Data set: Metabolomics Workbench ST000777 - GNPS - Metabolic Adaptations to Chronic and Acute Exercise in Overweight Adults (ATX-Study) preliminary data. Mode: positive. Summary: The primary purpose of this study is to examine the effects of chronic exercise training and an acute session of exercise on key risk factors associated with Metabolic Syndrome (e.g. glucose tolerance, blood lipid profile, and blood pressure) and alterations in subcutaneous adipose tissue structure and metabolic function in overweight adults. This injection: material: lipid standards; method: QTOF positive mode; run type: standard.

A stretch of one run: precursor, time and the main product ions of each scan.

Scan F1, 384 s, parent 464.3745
74.0986: 17%
74.1042: 5%
447.1163: 18%
464.3766: 100%

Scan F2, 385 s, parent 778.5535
579.5327: 82%
593.5410: 66%
680.5206: 9%
743.6057: 5%
778.5532: 100%

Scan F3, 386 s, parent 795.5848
405.2631: 20%
413.2534: 3%
444.9588: 6%
446.9797: 3%
476.0266: 3%
579.5408: 100%
579.5832: 4%
700.2593: 9%
700.2868: 18%
700.3040: 4%
712.2880: 6%
760.3594: 8%
760.3915: 9%
778.5499: 10%
778.5637: 6%
795.5933: 10%

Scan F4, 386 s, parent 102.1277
58.0700: 1%
60.0473: 33%
60.0848: 19%
102.1300: 100%

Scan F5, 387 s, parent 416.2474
88.1130: 100%
88.1221: 15%
399.2074: 16%
399.2327: 6%
416.2432: 38%
416.2526: 43%

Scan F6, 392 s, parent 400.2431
88.1124: 21%
133.0863: 5%
165.0894: 17%
209.1140: 5%
271.1519: 29%
271.1641: 12%
327.2034: 7%
383.2567: 8%
383.2782: 100%

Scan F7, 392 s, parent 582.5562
59.0647: 5%
522.3397: 21%
582.5484: 100%

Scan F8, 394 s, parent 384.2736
73.0313: 9%
121.0674: 10%
139.0783: 5%
165.0907: 4%
227.1243: 14%
255.1187: 40%
288.9421: 17%
324.0026: 4%
384.2772: 100%

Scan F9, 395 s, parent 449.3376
59.0624: 27%
449.3362: 100%

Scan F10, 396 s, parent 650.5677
88.1134: 24%
100.1054: 5%
177.0669: 2%
563.4196: 41%
650.5693: 100%

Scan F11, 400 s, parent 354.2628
57.0359: 6%
59.0646: 13%
88.1148: 100%
142.0778: 10%
161.0431: 11%

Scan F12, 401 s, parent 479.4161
88.1126: 100%
89.1161: 29%

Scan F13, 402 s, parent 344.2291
98.9853: 32%
153.0710: 10%
174.9909: 19%
228.0984: 11%
250.9955: 14%
251.0070: 5%
327.0108: 71%
327.0775: 100%
327.1969: 7%

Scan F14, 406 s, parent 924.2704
221.0886: 4%
223.0552: 1%
266.9942: 3%
281.0475: 11%
295.1056: 2%
297.0845: 1%
341.0111: 12%
355.0660: 27%
371.1025: 21%
429.0886: 21%
445.1172: 18%
503.1119: 4%
519.1364: 2%
873.1933: 2%
889.2106: 20%
889.2425: 11%
924.2685: 100%

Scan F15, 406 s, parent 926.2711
267.0046: 2%
281.0501: 1%
341.0204: 10%
343.0126: 7%
355.0651: 11%
355.0819: 2%
356.0780: 3%
357.0562: 7%
371.0970: 15%
373.0876: 1%
429.0900: 5%
429.1025: 1%
430.0898: 7%
431.0924: 11%
445.1205: 6%
447.1184: 8%
891.2110: 1%
891.2342: 4%
926.2778: 100%

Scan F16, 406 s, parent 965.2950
59.0615: 5%
59.0674: 3%
965.3031: 100%

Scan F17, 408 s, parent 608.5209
59.0646: 13%
86.1028: 3%
217.1078: 5%
608.5149: 100%

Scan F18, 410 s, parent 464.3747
73.0530: 4%
74.0973: 57%
343.0168: 15%
447.1095: 16%
464.3755: 100%

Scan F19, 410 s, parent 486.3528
88.1161: 16%
486.3461: 100%

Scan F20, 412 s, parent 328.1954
73.0260: 20%
89.0583: 5%
98.9856: 27%
133.0905: 15%
223.9428: 12%
283.1756: 71%
293.2173: 18%
311.1741: 50%
328.1987: 100%

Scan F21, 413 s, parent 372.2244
59.0707: 11%
89.0596: 6%
100.1147: 3%
133.0847: 14%
177.1102: 7%
327.1935: 42%
355.1038: 100%
355.2055: 10%
372.2200: 78%

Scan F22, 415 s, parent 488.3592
277.2182: 7%
359.2122: 18%
471.3337: 32%
488.3541: 100%

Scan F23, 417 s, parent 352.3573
84.0796: 1%
88.1127: 5%
279.0930: 14%
352.3551: 100%

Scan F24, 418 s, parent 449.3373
59.0629: 40%
102.1306: 2%
449.3396: 100%

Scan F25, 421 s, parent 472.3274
121.0646: 5%
147.0802: 3%
165.0913: 4%
177.1149: 2%
209.1240: 2%
277.2161: 1%
315.1781: 20%
427.2987: 11%
472.3305: 100%

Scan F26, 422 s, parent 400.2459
88.1145: 25%
121.0693: 6%
165.0873: 6%
256.9662: 14%
271.1509: 26%
271.1702: 11%
327.1966: 6%
355.2048: 10%
383.2799: 100%
400.2406: 40%

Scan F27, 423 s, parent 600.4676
89.0577: 1%
177.1088: 6%
415.2540: 28%
600.4625: 100%

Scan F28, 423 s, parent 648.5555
88.1137: 27%
258.2382: 5%
648.5526: 100%

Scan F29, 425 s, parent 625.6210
74.1046: 34%
264.2775: 32%
534.5076: 92%
534.5305: 46%
625.6145: 100%

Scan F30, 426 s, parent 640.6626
88.1128: 100%
89.1170: 16%
264.2624: 10%
264.2737: 7%
265.2723: 9%
516.5177: 3%
517.5163: 8%
534.5293: 10%
535.5270: 57%
552.5385: 8%
553.5412: 31%
574.5117: 10%
596.4935: 4%

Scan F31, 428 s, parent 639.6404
88.1135: 31%
264.2681: 7%
516.5237: 1%
534.5244: 27%
552.5338: 9%
639.6373: 100%

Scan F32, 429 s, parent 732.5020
237.0793: 27%
238.0789: 11%
239.0824: 13%
391.1884: 5%
391.2121: 9%
416.2473: 29%
547.3471: 14%
672.4830: 100%
672.5297: 10%
683.1863: 6%
732.5085: 42%

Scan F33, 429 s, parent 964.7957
413.2690: 19%
574.5168: 100%
964.7942: 47%

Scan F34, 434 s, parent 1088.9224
537.3942: 100%
574.5155: 26%
742.5344: 6%
1088.9235: 49%

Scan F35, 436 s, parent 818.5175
445.1963: 7%
715.4572: 18%
758.4998: 100%
818.5245: 46%

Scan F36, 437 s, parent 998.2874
281.0512: 27%
355.0665: 50%
429.0804: 49%
445.1249: 33%
503.1164: 53%
998.2996: 100%

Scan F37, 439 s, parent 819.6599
429.2362: 3%
579.5351: 21%
715.4519: 5%
716.4611: 16%
720.5506: 15%
758.5087: 5%
759.5054: 100%
819.6515: 10%

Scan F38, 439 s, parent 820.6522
184.0730: 13%
762.6030: 100%
820.6571: 23%

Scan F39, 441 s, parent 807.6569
579.5344: 100%
580.5426: 4%
720.5548: 60%
763.5978: 4%
807.6643: 68%

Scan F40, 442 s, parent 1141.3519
184.0745: 7%
762.6024: 82%
1070.7891: 4%
1070.8113: 5%
1141.3481: 100%

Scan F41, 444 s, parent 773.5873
184.0729: 13%
492.3478: 3%
579.5452: 6%
601.5200: 7%
725.5066: 17%
762.6029: 100%
763.6035: 6%
773.5876: 26%

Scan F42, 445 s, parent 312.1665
121.0692: 7%
133.0839: 5%
177.1196: 9%
183.0999: 100%
239.1484: 64%
267.1423: 7%
277.1892: 14%
295.1884: 15%
295.1990: 15%
295.2183: 4%
312.1653: 84%

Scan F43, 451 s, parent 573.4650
59.0626: 22%
313.1338: 6%
413.2574: 7%
453.1837: 5%
490.2566: 6%
538.5096: 6%
573.4684: 100%

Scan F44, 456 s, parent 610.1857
73.0547: 5%
147.0646: 9%
207.0300: 3%
221.0872: 7%
267.0003: 9%
281.0486: 15%
355.0723: 39%
371.0948: 3%
400.9782: 4%
415.0379: 14%
575.5166: 4%
610.1892: 100%

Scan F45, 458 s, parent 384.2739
57.0749: 21%
73.0335: 14%
89.0622: 8%
121.0660: 4%
165.0912: 15%
227.1219: 12%
227.1330: 39%
255.1158: 100%
277.2173: 13%
288.9346: 20%
323.9978: 29%

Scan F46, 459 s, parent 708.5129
439.1966: 10%
495.2610: 26%
495.2788: 8%
551.3174: 12%
551.3360: 14%
593.5304: 3%
607.3868: 35%
663.4570: 81%
663.4964: 3%
708.5129: 100%

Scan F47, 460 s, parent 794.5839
86.0950: 2%
90.0901: 1%
132.1382: 31%
609.5734: 1%
699.2481: 1%
699.2844: 3%
759.3658: 6%
794.5886: 100%

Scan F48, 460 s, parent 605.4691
215.0850: 15%
383.3111: 100%
413.2652: 42%
439.3796: 43%

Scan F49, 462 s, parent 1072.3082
223.0691: 3%
267.0084: 2%
281.0476: 10%
341.0123: 8%
355.0674: 19%
371.0938: 7%
371.1067: 9%
429.0835: 18%
429.1105: 4%
445.1218: 10%
503.1066: 6%
519.1229: 4%
663.4587: 5%
664.4471: 3%
1037.2611: 12%
1037.3060: 13%
1072.3136: 100%

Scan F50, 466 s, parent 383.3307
88.1138: 1%
91.0587: 1%
95.0855: 2%
218.9451: 8%
256.9716: 5%
271.1509: 7%
271.1610: 2%
301.2091: 3%
322.9862: 16%
338.9992: 2%
383.3329: 100%

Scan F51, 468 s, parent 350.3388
84.0856: 4%
88.1133: 16%
98.9886: 15%
100.1105: 4%
112.0750: 13%
137.0337: 5%
165.0361: 3%
291.1762: 7%
297.9143: 7%
332.9584: 4%
332.9919: 22%
350.3413: 100%
